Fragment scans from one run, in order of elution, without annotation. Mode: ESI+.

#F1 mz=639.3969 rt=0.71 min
639.399,4666
535.160,1742
453.160,1098
437.190,991
415.210,682
225.196,10000
119.087,685

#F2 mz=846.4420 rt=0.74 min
846.442,1371
432.238,3560
415.211,10000
281.139,1028
135.081,437
119.086,1226

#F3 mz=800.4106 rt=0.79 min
800.415,2345
432.239,2571
415.211,10000
386.209,2520
369.182,5596
313.120,1410
281.140,684
119.085,1054

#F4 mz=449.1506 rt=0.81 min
449.148,10000
432.207,399
431.890,3206
393.087,9507
391.168,475
337.025,5371
321.921,602
320.918,430
318.928,385
260.994,1672
208.954,589
98.984,501

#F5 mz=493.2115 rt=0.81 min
493.213,10000
451.162,9697
437.145,480
433.159,2162
433.137,518
432.894,662
395.100,2944
387.197,1373
377.094,1317
369.174,793
339.050,1014
331.131,4080
321.028,452
275.070,533
175.017,607

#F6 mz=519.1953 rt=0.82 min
502.297,529
459.179,1985
437.195,10000
416.212,516

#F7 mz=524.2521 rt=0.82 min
524.256,1295
507.232,618
451.165,10000
433.151,922
395.101,2340
387.194,920
377.091,744
331.130,1633

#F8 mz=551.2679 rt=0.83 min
551.263,10000
516.375,382
495.232,748
491.127,1685
453.165,2356
450.160,158
437.199,234
393.088,370
281.131,125
137.076,109
137.067,293
136.944,306
119.089,122
59.062,949

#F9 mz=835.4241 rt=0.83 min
835.419,4822
437.194,3635
421.220,10000

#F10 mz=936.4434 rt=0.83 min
936.438,4309
616.163,1472
522.237,1837
522.175,453
505.213,1635
449.150,5894
437.189,942
432.236,2260
415.212,10000
393.079,916
281.142,1050
119.086,874

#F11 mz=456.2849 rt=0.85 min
454.718,763
439.340,2798
439.248,600
421.334,2349
421.317,722
403.321,2429
397.201,867
385.309,492
357.313,473
344.941,952
303.237,436
156.137,1266
119.087,507
98.099,425
88.113,10000
88.078,436
59.064,1961

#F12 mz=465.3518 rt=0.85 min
465.357,2208
448.212,10000
447.342,523
429.341,442
411.330,467
405.181,738
405.162,841
392.144,557
391.150,557
361.236,551
354.193,714
349.094,446
165.031,553
97.077,487

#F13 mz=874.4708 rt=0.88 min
874.482,684
674.247,414
616.180,2451
460.270,10000
459.165,452
443.245,1158
432.247,599
425.227,880
415.213,4111
309.173,439
281.136,414
119.086,522

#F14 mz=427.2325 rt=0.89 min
427.230,10000
119.087,610
59.063,2321

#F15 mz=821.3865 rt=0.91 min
821.389,4563
479.244,409
453.168,938
437.194,9790
407.184,10000

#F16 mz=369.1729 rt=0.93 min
352.156,564
313.155,1064
313.118,532
278.088,1254
277.098,751
219.099,1669
173.096,10000
158.073,945
145.100,1720
133.064,3813
130.079,514
119.084,1312
105.080,616
105.067,616

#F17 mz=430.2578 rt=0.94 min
430.258,8257
413.195,3335
385.203,656
279.121,1445
251.127,8076
151.073,667
133.065,10000
119.083,410
88.113,3328

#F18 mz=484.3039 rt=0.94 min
484.306,10000
467.377,2637
449.367,1445
431.354,2588
413.342,2072
403.364,2316
402.079,196
395.338,340
389.338,434
371.334,282
273.254,363
263.201,238
251.127,420
133.065,197
100.114,702
88.113,4741
88.075,206

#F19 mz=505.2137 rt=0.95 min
505.207,4724
449.145,5218
423.160,865
393.075,10000
101.107,423

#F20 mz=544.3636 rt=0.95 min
544.362,10000
542.648,120
527.187,89
526.332,133
526.305,89
509.380,116
484.126,180
471.125,84
424.195,173
422.125,212
232.249,157
231.248,216
230.250,176
185.077,256
184.073,445
124.998,94
119.091,106
88.114,1929

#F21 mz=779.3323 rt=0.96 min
719.269,473
617.183,1182
616.181,612
467.184,635
437.193,10000
381.113,573
365.214,718
365.134,8252

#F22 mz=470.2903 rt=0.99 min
453.355,7494
435.353,3819
435.341,2865
429.141,2624
417.345,3452
416.363,1723
411.114,4997
410.171,1711
397.205,1263
389.343,10000
371.328,1221
263.230,1371
261.042,1707
186.080,3842
184.075,2198
184.067,3104
102.126,1424
74.100,3757

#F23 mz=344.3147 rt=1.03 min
344.313,2141
327.204,507
327.164,539
327.080,10000
327.009,2485
295.225,525
277.218,508
251.001,1550
233.034,695
215.027,609
174.993,1377
163.073,425
153.070,477
133.102,445
106.039,415
98.987,1442

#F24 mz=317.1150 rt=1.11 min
317.118,10000
282.248,2474
256.964,2993
246.233,346
196.922,774
194.969,462
98.978,658

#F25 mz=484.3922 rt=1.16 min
484.387,8203
467.368,10000
449.363,6797
431.352,6812
421.363,1555
413.341,3486
403.356,4214
397.196,548
395.329,662
389.345,887
385.348,817
319.221,625
291.230,540
279.236,598
263.234,594
184.076,531
133.089,778
88.114,4978

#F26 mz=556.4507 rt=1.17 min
556.444,10000
539.432,3381
539.282,218
521.420,5386
503.410,2065
497.207,894
496.169,767
485.396,635
405.380,353
379.288,244
371.226,2847
347.297,216
245.231,265
223.169,356
177.117,492
147.115,220
133.086,881
89.062,378

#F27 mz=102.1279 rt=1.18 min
102.130,10000
74.098,635
60.084,1659
60.048,8403
58.069,1019

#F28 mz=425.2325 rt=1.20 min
298.958,2926
291.179,722
291.157,10000
187.115,1447
177.126,1688
159.118,3201
159.111,1600
135.089,983
135.076,492
133.066,8398
99.043,421
83.051,578

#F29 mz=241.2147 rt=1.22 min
180.978,10000
149.134,748
140.006,1359
139.999,1449
121.968,507
98.976,3079

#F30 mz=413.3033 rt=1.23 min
413.306,10000
396.216,157
396.200,551
395.284,629
378.314,807
378.278,154
367.293,530
360.292,450
277.224,132
277.214,982
227.154,119
163.141,151
163.109,151
161.094,451
135.117,184
121.099,174
101.111,119
100.109,119

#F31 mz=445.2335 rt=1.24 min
445.229,10000
428.314,520
59.064,1545

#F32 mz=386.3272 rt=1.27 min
386.325,10000
369.251,698
369.207,349
369.181,1831
369.123,3711
351.288,510
351.247,340
327.259,410
327.079,3164
313.122,963
257.060,728
237.163,419
159.088,458
133.073,419
119.090,594
85.032,418
74.099,469
57.071,343

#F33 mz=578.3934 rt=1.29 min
578.391,1228
561.273,482
520.340,10000
502.329,519
451.165,587
184.073,1696

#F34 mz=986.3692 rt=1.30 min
986.361,1923
616.174,10000
566.318,545
542.326,1846

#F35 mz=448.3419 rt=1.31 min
448.341,4155
431.175,10000
375.113,1696
335.176,421
319.051,684
279.114,480
223.052,889

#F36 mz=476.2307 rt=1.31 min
459.211,647
435.141,1365
435.110,5474
431.172,10000
419.103,515
419.087,618
319.048,539
255.062,1125

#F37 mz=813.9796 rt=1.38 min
813.985,3711
566.320,4768
544.339,473
543.325,473
542.321,10000
507.248,1204
483.250,2262

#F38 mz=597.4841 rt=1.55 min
580.433,500
579.454,610
535.296,2880
518.324,892
498.349,438
497.343,1015
496.339,10000
479.265,479
478.333,655
240.103,411
219.174,486
184.073,3127
104.108,459
59.063,2676

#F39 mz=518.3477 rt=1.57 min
459.249,10000
313.276,1814
146.982,1089
104.108,782

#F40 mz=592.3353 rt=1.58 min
592.333,10000
557.454,1179
538.448,210
533.265,4822
496.339,252
489.241,325
279.229,518
279.120,227
277.214,218
104.106,331
59.063,313

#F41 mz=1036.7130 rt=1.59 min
1036.715,3809
568.337,666
544.333,432
518.322,10000
497.351,423
496.352,454
496.333,1186
459.249,913

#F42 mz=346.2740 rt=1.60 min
346.274,10000
329.291,268
329.234,626
329.191,268
329.097,715
329.007,5439
302.023,685
284.015,332
252.997,1349
251.003,937
214.055,577
176.985,426
174.994,1746
172.989,292
129.060,252
98.985,2241

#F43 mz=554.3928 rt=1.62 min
554.394,1093
496.341,10000
478.328,738
184.073,1470

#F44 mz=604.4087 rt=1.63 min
604.415,1459
546.354,10000
528.347,559
184.075,1130

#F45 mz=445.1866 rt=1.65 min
445.193,10000
389.127,3457
335.175,713
333.068,474
279.109,1519
223.056,2424
57.076,294

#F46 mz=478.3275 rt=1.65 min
478.330,10000
461.187,1326
436.175,2144
435.172,569
433.158,338
419.256,538
418.165,214
405.125,303
380.101,307
337.280,232
321.031,207
230.008,262
229.003,1332
184.042,314
183.044,539
166.032,223
165.029,199
163.016,206

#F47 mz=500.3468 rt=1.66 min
500.353,10000
482.345,1990
458.159,980
419.394,486
358.980,350
187.087,126
186.078,1022
185.074,546
184.073,314
106.114,326
104.109,440
86.099,171

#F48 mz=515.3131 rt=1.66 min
515.313,10000
485.779,568
478.331,1533
478.264,251
476.775,130
475.211,130
431.187,385
419.256,204
419.186,364
359.177,137
316.951,242
313.277,431
295.191,114
260.920,159
240.097,165
239.232,127
162.946,438
104.108,1057

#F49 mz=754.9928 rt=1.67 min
754.991,2144
519.325,432
518.322,10000
497.344,634
496.340,8896
478.326,582
459.249,2130
184.072,745
104.108,415

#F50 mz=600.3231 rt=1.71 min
600.324,6328
540.302,1351
518.320,10000
459.249,4309
437.203,2644
415.248,612
104.106,407

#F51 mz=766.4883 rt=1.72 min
766.492,3254
519.326,4758
518.323,10000
460.254,912
459.250,3054

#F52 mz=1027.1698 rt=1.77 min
1027.162,10000
1014.658,4780
1013.658,5273
545.341,724
544.336,1986
522.354,270
519.328,1675
518.322,5713
496.341,311
485.269,231
459.251,910

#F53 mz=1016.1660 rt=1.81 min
1016.169,10000
1014.664,829
1013.685,212
1013.657,193
1013.628,157
992.678,551
991.708,245
991.669,652
544.331,793
523.357,204
522.355,695
520.329,269
518.321,800
511.359,172
497.349,148
496.343,817
184.076,198
104.108,145

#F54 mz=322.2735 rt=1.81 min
322.271,10000
305.265,2242
304.221,746
262.993,173
239.147,992
239.074,165
221.089,477
183.179,145
149.133,392
104.995,164
95.090,522
91.057,102

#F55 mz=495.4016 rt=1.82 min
477.422,1069
477.395,10000
459.387,4818
442.339,1543
441.382,7850
435.169,1530
431.382,1016
417.380,999
357.362,616
335.302,1194
335.251,1194
317.253,871
229.007,740
185.074,444
184.078,884
184.066,664
121.098,1076
85.029,451

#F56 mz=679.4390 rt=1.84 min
679.439,10000
633.180,164
621.428,163
621.405,516
620.317,217
619.205,1077
619.162,732
618.162,163
577.142,314
544.352,153
539.810,684
539.314,3401
534.280,201
450.324,139
262.087,247
203.015,186
184.073,148
104.107,195

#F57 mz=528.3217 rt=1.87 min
528.328,6065
487.197,495
469.288,10000
425.266,1057
339.287,1224
161.020,663
104.109,1029

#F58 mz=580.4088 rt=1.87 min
580.407,1389
522.357,10000
504.346,670
184.073,1313

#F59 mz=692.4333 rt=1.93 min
675.308,1448
647.353,1249
634.397,802
632.286,834
632.184,2468
632.166,1668
560.317,659
552.319,3212
544.353,619
532.337,1255
527.288,579
518.321,10000
517.236,1056
473.266,808
459.246,796
295.121,1253
184.073,1710
100.115,743

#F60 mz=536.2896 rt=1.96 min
536.295,2759
491.235,2378
435.171,10000
379.109,1044
229.004,2766
183.041,869
165.033,643
117.012,436

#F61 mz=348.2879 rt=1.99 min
348.285,10000
331.026,434
330.996,1199
313.204,422
303.237,1455
285.218,518
254.999,635
252.991,633
241.199,494
183.115,969
176.984,953
174.988,842
119.083,434
113.060,1003
105.073,612
98.983,1091
93.074,614
91.059,493

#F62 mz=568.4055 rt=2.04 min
568.411,1439
510.355,10000
492.343,767
184.073,1257

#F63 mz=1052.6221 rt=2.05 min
1052.627,2085
532.339,2137
522.357,10000

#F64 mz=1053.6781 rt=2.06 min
1053.688,10000
544.340,608
533.348,384
533.326,231
532.338,1371
523.361,3159
522.357,3958
473.266,178

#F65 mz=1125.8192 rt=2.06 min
1125.815,10000
617.474,347
544.341,467
533.341,5679
532.339,7607
474.269,324
473.267,489

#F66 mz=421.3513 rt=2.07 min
421.352,4859
404.142,8125
326.042,4380
320.200,5788
314.005,5729
298.012,5584
256.999,6482
239.151,10000
212.977,2361
133.081,5596
119.085,2647
89.056,7631
59.064,622

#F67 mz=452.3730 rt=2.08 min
452.380,10000
435.358,913
435.333,211
435.166,4619
417.334,1782
417.293,206
417.245,275
399.327,673
389.339,332
381.317,197
353.318,475
245.227,211
239.154,721
225.056,202
177.109,313
147.116,204
85.025,202

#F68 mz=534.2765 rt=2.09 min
534.275,5498
478.214,485
475.269,1721
433.154,10000
377.090,1375
335.179,428
321.027,558

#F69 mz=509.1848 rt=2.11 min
509.189,10000
492.243,277
492.220,743
453.146,304
453.125,1407
436.180,488
436.158,500
435.169,312
397.064,873
380.098,577
379.095,681
338.178,292
335.176,276
321.032,413
279.111,210
241.063,395
223.050,773
205.044,213

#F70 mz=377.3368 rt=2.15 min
377.335,1771
321.029,10000
317.184,1413
299.192,477
295.195,711
279.107,576
256.965,4085
241.061,734
223.051,405
223.045,500
205.045,543
195.141,434
195.122,2905
175.012,990
163.017,529
147.021,4044
141.074,573
129.010,783

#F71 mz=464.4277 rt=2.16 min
447.364,1170
447.333,1927
447.208,669
446.301,5107
429.335,2831
411.325,1497
401.337,1456
390.278,1131
383.345,1371
310.311,5584
292.301,10000
171.139,6218
88.113,915

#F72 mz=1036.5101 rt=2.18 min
1036.514,3594
548.301,4229
531.272,10000
506.359,1292
397.202,532

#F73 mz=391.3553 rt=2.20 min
391.356,2520
295.186,619
167.033,989
149.023,10000
121.028,874
59.063,764

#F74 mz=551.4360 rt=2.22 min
551.435,7495
534.285,2937
295.195,10000
119.088,544

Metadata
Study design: Mice fed a 5% ethanol diet for 10 days were injected with adenovirus expressing shRNA against Bmal1 or a control shRNA (Lacz) to test how Bmal1 knockdown affects liver metabolism. Liver tissue from each group was pooled. Pooled plasma, lipid standards and pooled experiment samples served as QC and standards.
Method: positive mode
Run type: pooled QC
Dataset: Metabolomics Workbench ST000674 - GNPS - Bmal1-ethanol based diet and liver injury
